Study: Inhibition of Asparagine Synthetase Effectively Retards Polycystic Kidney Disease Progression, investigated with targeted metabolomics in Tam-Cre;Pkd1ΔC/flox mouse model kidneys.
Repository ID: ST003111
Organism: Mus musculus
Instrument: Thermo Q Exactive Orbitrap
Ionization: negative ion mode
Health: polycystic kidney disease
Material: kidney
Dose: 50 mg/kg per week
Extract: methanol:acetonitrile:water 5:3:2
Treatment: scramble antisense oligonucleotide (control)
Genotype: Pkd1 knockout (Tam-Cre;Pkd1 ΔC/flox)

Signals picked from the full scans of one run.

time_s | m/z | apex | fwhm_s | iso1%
221 | 112.955 | 1.0e5 | 9 | -
221 | 115.950 | 7.2e4 | 3 | -
221 | 82.954 | 7.0e4 | 8 | -
222 | 87.009 | 6.9e5 | 4 | -
222 | 83.025 | 5.5e5 | 1 | -
222 | 367.358 | 2.2e5 | 9 | -
222 | 158.935 | 9.4e4 | 3 | -
222 | 114.020 | 9.3e4 | 10 | -
222 | 273.075 | 6.9e4 | 3 | -
222 | 367.271 | 7.8e4 | 2 | -
222 | 403.289 | 6.6e4 | 5 | -
222 | 227.202 | 6.4e4 | 17 | -
223 | 88.004 | 7.0e5 | 2 | -
223 | 136.892 | 6.9e5 | 2 | -
223 | 73.030 | 1.1e5 | 5 | -
223 | 201.040 | 6.8e4 | 5 | -
223 | 118.016 | 6.2e4 | 5 | -
223 | 245.067 | 6.2e4 | 14 | -
223 | 389.326 | 1.4e5 | 4 | -
223 | 152.986 | 1.3e5 | 3 | -
223 | 366.218 | 1.2e5 | 5 | -
223 | 146.912 | 6.9e4 | 2 | -
223 | 97.328 | 6.7e4 | 3 | -
223 | 135.043 | 6.7e4 | 8 | -
224 | 87.009 | 6.5e5 | 3 | -
224 | 106.041 | 2.4e5 | 2 | -
224 | 217.072 | 1.7e5 | 5 | -
224 | 474.388 | 1.2e5 | 5 | -
224 | 219.087 | 1.1e5 | 2 | -
224 | 117.926 | 1.1e5 | 4 | -
224 | 223.118 | 7.6e4 | 11 | -
224 | 99.045 | 7.2e4 | 5 | -
224 | 100.934 | 6.7e5 | 88 | -
224 | 207.106 | 3.4e5 | 3 | -
224 | 617.482 | 1.3e5 | 4 | 43
224 | 210.044 | 1.2e5 | 1 | -
224 | 247.119 | 8.7e4 | 2 | -
224 | 289.129 | 8.7e4 | 5 | -
224 | 547.422 | 6.5e4 | 5 | -
224 | 425.364 | 6.1e4 | 4 | -
224 | 231.087 | 5.5e5 | 3 | -
224 | 112.986 | 5.4e5 | 3 | -
224 | 285.083 | 4.4e5 | 3 | -
224 | 902.522 | 3.4e5 | 4 | 60
224 | 352.207 | 3.1e5 | 3 | -
224 | 245.103 | 3.0e5 | 5 | -
224 | 579.357 | 2.4e5 | 3 | 38
224 | 201.077 | 2.4e5 | 3 | -
224 | 187.061 | 2.2e5 | 2 | -
224 | 259.119 | 2.0e5 | 2 | -
224 | 144.923 | 1.9e5 | 2 | -
224 | 411.170 | 1.9e5 | 3 | -
224 | 329.288 | 1.5e5 | 3 | -
224 | 136.863 | 1.5e5 | 2 | -
224 | 898.490 | 1.5e5 | 2 | 47
224 | 97.066 | 1.4e5 | 4 | -
224 | 353.200 | 1.4e5 | 3 | -
224 | 213.077 | 1.3e5 | 2 | -
224 | 203.093 | 1.3e5 | 2 | -
224 | 239.060 | 1.2e5 | 4 | -
224 | 229.108 | 1.2e5 | 5 | -
224 | 227.093 | 1.1e5 | 3 | -
224 | 357.123 | 8.8e4 | 2 | -
224 | 597.368 | 8.7e4 | 3 | -
224 | 315.145 | 8.0e4 | 5 | -
224 | 287.150 | 7.9e4 | 5 | -
224 | 147.066 | 7.6e4 | 2 | -
224 | 132.030 | 7.1e4 | 2 | -
224 | 233.103 | 6.8e4 | 3 | -
224 | 299.150 | 6.6e4 | 2 | -
224 | 283.104 | 6.1e4 | 3 | -
224 | 534.354 | 6.1e4 | 4 | -
224 | 103.004 | 6.1e5 | 4 | -
224 | 159.066 | 5.4e5 | 4 | -
224 | 215.092 | 4.0e5 | 3 | -
224 | 403.325 | 3.1e5 | 3 | 24
224 | 346.993 | 2.9e5 | 3 | -
224 | 138.971 | 2.8e5 | 4 | -
224 | 140.986 | 2.7e5 | 2 | -
224 | 161.046 | 2.4e5 | 3 | -
224 | 175.061 | 2.3e5 | 4 | -
224 | 273.098 | 2.3e5 | 5 | -
224 | 687.578 | 2.1e5 | 3 | 39
224 | 453.271 | 2.0e5 | 3 | -
224 | 900.507 | 2.0e5 | 2 | 79
224 | 121.030 | 2.0e5 | 2 | -
224 | 203.056 | 1.8e5 | 4 | -
224 | 101.024 | 1.8e5 | 5 | -
224 | 133.051 | 1.4e5 | 2 | -
224 | 91.004 | 1.3e5 | 1 | -
224 | 243.087 | 1.2e5 | 3 | -
224 | 247.082 | 1.2e5 | 3 | -
224 | 127.040 | 1.2e5 | 2 | -
224 | 926.522 | 1.1e5 | 2 | 75
224 | 922.491 | 1.1e5 | 2 | 46
224 | 102.020 | 1.1e5 | 3 | -
224 | 117.933 | 1.1e5 | 1 | -
224 | 259.082 | 1.1e5 | 5 | -
224 | 794.548 | 9.7e4 | 3 | -
224 | 303.109 | 9.4e4 | 3 | -
224 | 231.124 | 9.1e4 | 2 | -
224 | 331.140 | 8.9e4 | 2 | -
224 | 271.119 | 8.7e4 | 5 | -
224 | 145.087 | 8.7e4 | 3 | -
224 | 695.465 | 8.3e4 | 2 | -
224 | 199.061 | 8.1e4 | 2 | -
224 | 221.082 | 8.0e4 | 7 | -
224 | 131.071 | 7.9e4 | 2 | -
224 | 161.100 | 7.5e4 | 3 | -
224 | 125.899 | 7.3e4 | 5 | -
224 | 768.548 | 7.2e4 | 2 | -
224 | 289.093 | 7.0e4 | 5 | -
224 | 257.139 | 6.9e4 | 3 | -
224 | 722.508 | 6.2e4 | 4 | -
225 | 128.035 | 4.6e5 | 1 | -
225 | 131.035 | 2.3e5 | 4 | -
225 | 820.565 | 2.0e5 | 2 | 53
225 | 103.040 | 1.9e5 | 2 | -
225 | 766.539 | 1.8e5 | 3 | 64
225 | 594.376 | 1.8e5 | 2 | -
225 | 273.134 | 1.6e5 | 3 | -
225 | 189.077 | 1.4e5 | 3 | -
225 | 193.028 | 1.2e5 | 2 | -
225 | 185.082 | 1.1e5 | 3 | -
225 | 116.035 | 1.1e5 | 2 | -
225 | 306.197 | 1.1e5 | 3 | -
225 | 189.040 | 1.0e5 | 6 | -
225 | 287.114 | 1.0e5 | 3 | -
225 | 261.098 | 9.9e4 | 4 | -
225 | 168.034 | 8.6e4 | 2 | -
225 | 275.114 | 8.1e4 | 3 | -
225 | 245.139 | 7.8e4 | 2 | -
225 | 317.124 | 7.5e4 | 4 | -
225 | 275.150 | 7.2e4 | 3 | -
225 | 317.161 | 7.1e4 | 2 | -
225 | 233.067 | 6.9e4 | 3 | -
225 | 301.166 | 6.9e4 | 3 | -
225 | 241.217 | 6.3e4 | 4 | -
225 | 389.273 | 6.3e4 | 5 | -
225 | 782.498 | 6.8e5 | 2 | 44
225 | 145.051 | 5.0e5 | 2 | 11
225 | 834.529 | 4.3e5 | 2 | 63
225 | 806.498 | 2.6e5 | 2 | 44
225 | 129.056 | 2.3e5 | 8 | -
225 | 173.082 | 2.2e5 | 4 | -
225 | 72.993 | 2.1e5 | 2 | -
225 | 115.040 | 1.9e5 | 7 | -
225 | 171.066 | 1.9e5 | 3 | -
225 | 808.514 | 1.8e5 | 2 | 50
225 | 786.529 | 1.8e5 | 2 | 66
225 | 143.071 | 1.5e5 | 8 | -
225 | 389.292 | 1.5e5 | 5 | -
225 | 885.550 | 1.3e5 | 2 | 48
225 | 229.072 | 1.1e5 | 6 | -
225 | 301.129 | 9.8e4 | 3 | -
225 | 243.124 | 9.5e4 | 2 | -
225 | 165.041 | 8.7e4 | 4 | -
225 | 419.320 | 8.5e4 | 2 | -
225 | 229.145 | 7.7e4 | 5 | -
225 | 450.297 | 7.5e4 | 3 | -
225 | 760.513 | 7.2e4 | 1 | -
225 | 201.113 | 7.2e4 | 12 | -
225 | 158.082 | 7.0e4 | 2 | -
225 | 451.292 | 6.7e4 | 8 | -
225 | 392.317 | 6.7e4 | 7 | -
225 | 199.098 | 6.5e4 | 4 | -
225 | 175.080 | 6.5e4 | 2 | -
225 | 241.108 | 6.4e4 | 7 | -
225 | 724.529 | 6.2e4 | 2 | -
225 | 778.561 | 6.2e4 | 2 | -
225 | 826.561 | 6.9e5 | 3 | 59
225 | 854.592 | 6.9e5 | 2 | 56
225 | 850.560 | 6.1e5 | 2 | 62
225 | 792.532 | 6.1e5 | 2 | 51
225 | 75.009 | 3.2e5 | 2 | -
225 | 134.047 | 2.6e5 | 3 | -
225 | 800.545 | 1.7e5 | 3 | -
225 | 845.567 | 1.6e5 | 2 | -
225 | 760.492 | 1.5e5 | 2 | 64
225 | 819.552 | 1.4e5 | 2 | -
225 | 521.387 | 1.4e5 | 3 | -
225 | 217.108 | 1.2e5 | 2 | -
225 | 876.575 | 1.1e5 | 1 | 44
225 | 352.202 | 9.9e4 | 3 | -
225 | 240.077 | 9.4e4 | 6 | -
225 | 742.538 | 8.4e4 | 3 | 65
225 | 838.560 | 8.1e4 | 3 | -
225 | 160.062 | 7.8e4 | 2 | -
225 | 536.406 | 7.2e4 | 5 | -
225 | 740.523 | 6.6e4 | 3 | -
225 | 341.109 | 6.1e4 | 1 | -
225 | 892.607 | 4.4e5 | 2 | 50
225 | 90.731 | 3.5e5 | 1 | -
225 | 878.592 | 3.3e5 | 2 | 72
225 | 814.561 | 2.6e5 | 2 | 47
225 | 89.174 | 2.2e5 | 2 | -
225 | 90.843 | 1.5e5 | 2 | -
225 | 890.591 | 1.4e5 | 2 | 35
225 | 818.547 | 1.1e5 | 3 | -
225 | 521.397 | 1.1e5 | 3 | -
225 | 89.285 | 9.9e4 | 2 | -
225 | 93.846 | 9.0e4 | 2 | -
225 | 747.565 | 7.3e4 | 4 | -
225 | 92.288 | 6.7e4 | 2 | -
226 | 654.342 | 1.5e5 | 1 | -
226 | 582.378 | 1.3e5 | 4 | 41
226 | 761.582 | 6.9e4 | 4 | -
226 | 640.325 | 6.8e4 | 1 | -
226 | 187.098 | 1.7e5 | 5 | -
226 | 801.548 | 6.2e4 | 4 | -
226 | 89.024 | 6.2e5 | 2 | -
226 | 347.003 | 3.2e5 | 5 | -
226 | 153.869 | 1.5e5 | 2 | -
226 | 348.998 | 1.5e5 | 2 | -
226 | 155.866 | 1.0e5 | 2 | -
227 | 602.346 | 7.1e5 | 1 | 36
227 | 160.936 | 4.4e5 | 2 | -
227 | 588.331 | 4.0e5 | 1 | 34
227 | 234.976 | 2.2e5 | 2 | -
227 | 119.035 | 1.5e5 | 13 | -
227 | 236.971 | 9.2e4 | 2 | -
227 | 127.001 | 6.1e5 | 2 | -
227 | 156.991 | 1.1e5 | 3 | -
227 | 89.024 | 6.6e5 | 3 | -
227 | 612.331 | 5.3e5 | 1 | 31
227 | 171.103 | 3.1e5 | 2 | -
227 | 132.900 | 2.2e5 | 11 | -
227 | 343.995 | 2.2e5 | 2 | -
227 | 162.931 | 1.8e5 | 1 | -
227 | 157.087 | 1.4e5 | 6 | -
227 | 173.118 | 6.5e4 | 5 | -
228 | 118.924 | 3.2e5 | 2 | -
228 | 242.176 | 2.1e5 | 1 | -
228 | 280.866 | 1.7e5 | 1 | -
228 | 161.914 | 1.7e5 | 3 | -
228 | 418.810 | 1.4e5 | 1 | -
228 | 180.941 | 1.2e5 | 1 | -
228 | 318.885 | 1.1e5 | 1 | -
228 | 185.118 | 9.5e4 | 2 | -
228 | 429.213 | 7.9e4 | 3 | -
228 | 526.315 | 6.3e4 | 1 | -
228 | 278.870 | 4.7e5 | 2 | -
228 | 96.960 | 4.6e5 | 2 | -
228 | 240.908 | 1.4e5 | 2 | -
228 | 358.843 | 1.1e5 | 1 | -
228 | 416.814 | 1.1e5 | 1 | -
228 | 279.870 | 1.1e5 | 1 | -
228 | 290.903 | 6.4e4 | 1 | -
228 | 98.972 | 3.8e5 | 2 | -
228 | 277.874 | 3.6e5 | 2 | -
228 | 88.988 | 2.0e5 | 4 | -
228 | 568.362 | 1.7e5 | 3 | 28
228 | 238.912 | 1.6e5 | 2 | -
228 | 123.902 | 1.5e5 | 9 | -
228 | 213.150 | 1.3e5 | 1 | -
228 | 178.945 | 1.2e5 | 2 | -
228 | 191.020 | 1.1e5 | 5 | -
228 | 236.916 | 8.3e4 | 2 | -
228 | 156.997 | 7.6e4 | 2 | -
228 | 164.889 | 7.5e4 | 2 | -
228 | 311.169 | 6.5e4 | 2 | -
228 | 346.056 | 6.3e4 | 4 | -
228 | 354.852 | 2.9e5 | 2 | 23
228 | 199.897 | 2.1e5 | 2 | -
228 | 204.904 | 1.4e5 | 3 | -
228 | 176.949 | 1.2e5 | 2 | -
228 | 96.976 | 1.0e5 | 3 | -
228 | 592.326 | 9.6e4 | 1 | -
228 | 575.104 | 9.0e4 | 2 | 33
228 | 554.347 | 8.1e4 | 3 | -
228 | 295.130 | 7.0e4 | 4 | -
228 | 484.365 | 6.7e4 | 3 | -
228 | 201.904 | 6.6e4 | 3 | -
228 | 573.103 | 6.5e4 | 3 | -
228 | 206.906 | 6.1e4 | 2 | -
229 | 162.893 | 5.2e5 | 17 | -
229 | 159.894 | 3.9e5 | 6 | -
229 | 274.879 | 2.1e5 | 3 | -
229 | 197.901 | 1.7e5 | 2 | -
229 | 281.249 | 1.2e5 | 5 | -
229 | 352.856 | 8.2e4 | 2 | -
229 | 202.903 | 7.9e4 | 3 | -
229 | 143.108 | 7.4e4 | 2 | -
229 | 572.104 | 7.0e4 | 2 | -
229 | 160.893 | 3.8e5 | 8 | -
229 | 157.123 | 3.6e5 | 2 | -
229 | 240.871 | 3.2e5 | 18 | -
229 | 164.896 | 2.3e5 | 8 | -
229 | 237.871 | 2.2e5 | 18 | -
229 | 234.872 | 2.0e5 | 18 | -
229 | 161.894 | 2.0e5 | 8 | -
229 | 158.893 | 2.0e5 | 5 | -
229 | 239.871 | 1.4e5 | 17 | -
229 | 630.341 | 7.9e4 | 2 | -
229 | 156.895 | 3.1e5 | 8 | -
229 | 238.870 | 2.3e5 | 18 | -
229 | 242.873 | 1.3e5 | 17 | -
229 | 236.870 | 1.2e5 | 18 | -
229 | 312.856 | 6.2e4 | 3 | -
230 | 594.341 | 6.4e5 | 1 | 27
230 | 818.555 | 1.8e5 | 5 | -
230 | 279.233 | 1.8e5 | 3 | 20
230 | 172.958 | 1.6e5 | 21 | -
230 | 342.247 | 7.8e4 | 5 | -
230 | 468.333 | 6.8e4 | 3 | -
230 | 171.139 | 2.6e5 | 2 | -
230 | 482.349 | 1.3e5 | 3 | 29
230 | 522.238 | 7.4e4 | 6 | 60
230 | 588.331 | 4.5e5 | 2 | 35
230 | 608.357 | 3.5e5 | 1 | 33
230 | 538.315 | 1.3e5 | 2 | 29
230 | 564.331 | 5.4e5 | 2 | 31
230 | 552.331 | 2.4e5 | 2 | 38
230 | 106.041 | 2.2e5 | 1 | -
230 | 271.228 | 8.9e4 | 4 | -
230 | 819.559 | 8.4e4 | 5 | -
230 | 383.317 | 7.3e4 | 4 | -
231 | 634.373 | 3.7e5 | 1 | 37
231 | 580.326 | 2.6e5 | 2 | 26
231 | 378.241 | 1.9e5 | 2 | 19
231 | 604.326 | 1.8e5 | 2 | 35
231 | 636.261 | 6.1e4 | 2 | -
231 | 185.155 | 7.5e4 | 2 | -
231 | 348.001 | 2.1e5 | 10 | -
231 | 339.003 | 1.1e5 | 9 | 23
231 | 269.212 | 9.5e4 | 5 | -
232 | 96.970 | 1.9e5 | 5 | -
232 | 118.927 | 1.8e5 | 5 | -
232 | 648.388 | 1.2e5 | 1 | 33
232 | 172.998 | 6.1e4 | 7 | -
232 | 606.378 | 6.2e4 | 1 | -
232 | 195.906 | 7.2e5 | 6 | -
232 | 272.883 | 5.3e5 | 10 | -
232 | 199.170 | 8.7e4 | 6 | -
232 | 176.895 | 7.3e4 | 10 | -
233 | 80.917 | 4.6e5 | 20 | -
234 | 118.927 | 2.0e5 | 2 | -
234 | 273.883 | 1.1e5 | 9 | -
234 | 340.796 | 4.2e5 | 17 | -
234 | 342.798 | 1.6e5 | 17 | -
234 | 338.795 | 3.1e5 | 17 | -
234 | 192.911 | 2.3e5 | 13 | -
234 | 620.393 | 2.5e5 | 2 | 31
234 | 118.927 | 1.9e5 | 14 | -
235 | 214.859 | 2.9e5 | 13 | -
235 | 161.100 | 1.1e5 | 14 | -
235 | 196.910 | 6.6e4 | 11 | -
235 | 276.820 | 6.1e4 | 10 | -
235 | 83.025 | 2.7e5 | 4 | -
235 | 106.041 | 2.3e5 | 3 | -
235 | 674.404 | 1.1e5 | 2 | 34
235 | 341.796 | 7.2e4 | 16 | -
235 | 272.820 | 6.1e4 | 13 | 25
235 | 337.797 | 2.7e5 | 17 | -
235 | 334.797 | 2.5e5 | 17 | 18
235 | 96.970 | 1.9e5 | 13 | -
236 | 316.890 | 1.5e5 | 19 | -
236 | 316.779 | 4.4e5 | 11 | -
236 | 292.837 | 3.2e5 | 12 | 21
236 | 372.808 | 2.1e5 | 10 | 32
236 | 116.931 | 1.1e5 | 1 | -
237 | 83.025 | 2.4e5 | 1 | -
237 | 218.852 | 1.4e5 | 13 | -
237 | 234.820 | 7.6e4 | 7 | -
237 | 217.854 | 6.0e5 | 14 | 6
237 | 94.981 | 5.4e5 | 12 | -
237 | 221.121 | 3.7e5 | 10 | -
237 | 78.919 | 3.8e5 | 1 | -
238 | 117.929 | 6.6e5 | 4 | -
238 | 339.796 | 1.8e5 | 17 | -
238 | 156.921 | 1.1e5 | 27 | -
238 | 314.785 | 8.1e4 | 10 | -
239 | 78.919 | 3.9e5 | 1 | -
239 | 256.846 | 2.8e5 | 15 | -
239 | 336.796 | 1.6e5 | 17 | -
239 | 257.846 | 7.4e4 | 14 | -
240 | 156.895 | 1.8e5 | 3 | -
240 | 317.779 | 1.4e5 | 11 | -
241 | 117.929 | 5.8e5 | 4 | -
241 | 78.919 | 4.0e5 | 11 | -
241 | 80.917 | 4.3e5 | 17 | -
241 | 151.040 | 2.0e5 | 47 | -
242 | 159.894 | 1.9e5 | 2 | -
243 | 89.024 | 2.2e5 | 2 | -
244 | 159.894 | 1.9e5 | 26 | -
245 | 156.895 | 1.6e5 | 13 | -
245 | 117.929 | 4.8e5 | 1 | -
246 | 195.906 | 4.7e5 | 10 | -
247 | 127.001 | 3.2e5 | 2 | -
247 | 220.914 | 1.0e5 | 28 | -
247 | 112.986 | 1.4e5 | 2 | -
247 | 98.025 | 1.1e5 | 15 | -
248 | 178.903 | 6.7e4 | 18 | -
248 | 310.935 | 8.6e4 | 7 | -
248 | 286.974 | 7.7e4 | 9 | -
248 | 112.986 | 2.1e5 | 1 | -
248 | 270.942 | 1.0e5 | 8 | -
248 | 181.009 | 1.2e5 | 8 | -
248 | 100.986 | 9.3e4 | 7 | -
248 | 176.984 | 6.7e4 | 11 | -
